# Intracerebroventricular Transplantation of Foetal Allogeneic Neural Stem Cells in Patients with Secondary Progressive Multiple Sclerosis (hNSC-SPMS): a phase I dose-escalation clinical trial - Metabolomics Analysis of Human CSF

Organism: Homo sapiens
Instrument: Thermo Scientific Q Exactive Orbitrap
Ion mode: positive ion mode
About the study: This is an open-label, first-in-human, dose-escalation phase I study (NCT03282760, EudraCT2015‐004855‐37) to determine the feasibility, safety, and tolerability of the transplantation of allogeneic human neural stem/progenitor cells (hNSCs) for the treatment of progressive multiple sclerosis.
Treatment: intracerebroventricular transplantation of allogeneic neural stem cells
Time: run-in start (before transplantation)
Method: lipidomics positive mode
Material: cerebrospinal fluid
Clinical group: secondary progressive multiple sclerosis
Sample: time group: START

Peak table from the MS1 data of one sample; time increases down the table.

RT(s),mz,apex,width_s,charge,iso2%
96,203.0763,5.0e4,51,-,-
96,158.9723,4.3e4,50,-,-
96,239.1487,3.9e4,37,-,-
97,373.2942,2.4e5,12,1,-
97,401.0749,1.4e5,9,-,-
97,382.0436,1.3e5,12,1,-
97,170.1174,1.2e5,97,-,-
97,473.0813,1.2e5,10,-,-
97,397.2925,1.1e5,15,-,-
97,375.0768,1.1e5,12,-,-
97,265.2521,9.3e4,15,-,-
97,489.0568,6.8e4,18,-,-
97,345.0845,6.6e4,9,-,-
97,128.1070,4.4e4,90,-,-
97,204.0899,4.0e4,36,-,-
98,405.1238,1.8e5,5,-,-
98,361.0069,1.6e5,10,-,-
98,238.0783,1.5e5,4,-,-
98,450.0783,1.0e5,13,-,-
98,431.3477,9.5e4,15,-,-
98,239.0758,9.5e4,5,-,-
98,185.0856,7.1e4,102,-,-
98,344.9760,6.6e4,13,-,-
98,269.2109,5.4e4,76,-,-
98,326.9654,5.0e4,9,-,-
98,485.2723,4.3e4,27,-,-
99,390.3206,1.6e5,12,-,-
99,339.2889,9.6e4,17,-,-
99,471.0599,9.0e4,9,-,-
99,526.3160,7.7e4,55,-,-
99,531.2730,7.2e4,5,-,-
99,438.3782,5.0e4,9,-,-
100,423.2135,4.9e4,9,-,-
100,670.2422,4.1e4,7,-,-
102,167.0482,8.7e4,14,-,-
102,279.1477,4.1e4,10,-,-
102,322.9893,3.5e4,7,-,-
103,387.3097,2.1e5,5,-,-
103,337.0747,1.2e5,11,-,-
103,613.1457,9.3e4,4,-,-
103,596.1355,8.3e4,5,-,-
103,419.2421,6.7e4,44,-,-
103,403.2323,5.6e4,10,-,-
103,186.9951,5.1e4,7,-,-
103,468.3888,4.9e4,7,-,-
103,241.0357,4.7e4,10,-,-
103,418.2217,3.7e4,7,-,-
103,262.1496,3.6e4,10,-,-
104,635.1282,2.4e5,6,1,29
104,447.0996,1.7e5,7,-,-
104,651.1015,1.3e5,6,-,-
104,595.1359,1.3e5,6,-,-
104,542.1025,9.4e4,5,-,-
104,299.2573,5.8e4,12,-,-
104,449.0958,5.7e4,9,-,-
104,265.1676,4.6e4,7,-,-
104,206.0272,4.1e4,6,-,-
104,269.2470,3.7e4,11,-,-
104,184.0452,3.7e4,10,-,-
105,341.3050,5.1e4,9,-,-
105,303.0772,4.9e4,17,-,-
107,561.1095,1.1e5,6,-,-
107,314.3412,8.1e4,7,-,-
107,354.3360,6.2e4,6,-,-
107,297.2784,3.9e4,9,-,-
108,724.4080,1.7e5,5,-,-
108,424.3629,6.6e4,15,-,-
109,266.9882,1.5e5,5,-,-
109,267.9978,1.4e5,17,-,-
109,248.9881,1.4e5,14,-,-
109,268.9961,1.2e5,28,-,-
109,571.1876,9.2e4,5,-,-
109,325.0219,8.3e4,12,-,-
110,371.2978,2.6e5,10,-,-
110,536.1652,2.4e5,5,-,-
110,704.2109,9.9e4,36,-,-
110,610.2378,8.8e4,5,-,-
110,168.1020,6.6e4,81,-,-
110,251.2001,5.2e4,10,-,-
110,230.2473,4.2e4,11,-,-
112,370.9064,1.8e5,9,-,-
112,159.0326,9.5e4,88,-,-
113,422.1335,1.9e5,7,-,-
113,385.2430,1.6e5,9,-,-
113,303.2526,1.3e5,12,-,-
114,243.0708,2.5e5,12,-,-
114,265.0194,2.5e5,5,-,-
114,288.0788,2.4e5,7,-,-
114,171.0137,2.3e5,9,-,-
114,192.9795,2.3e5,6,-,-
114,230.9805,2.2e5,7,-,-
114,230.9979,2.1e5,11,-,-
114,303.0546,2.1e5,9,-,-
114,289.0760,1.9e5,9,-,-
114,433.0837,1.7e5,9,-,-
114,324.9855,1.6e5,13,-,-
114,170.0341,1.6e5,9,-,-
114,235.1175,1.6e5,7,-,-
114,152.0234,1.5e5,7,-,-
114,268.0342,1.2e5,5,-,-
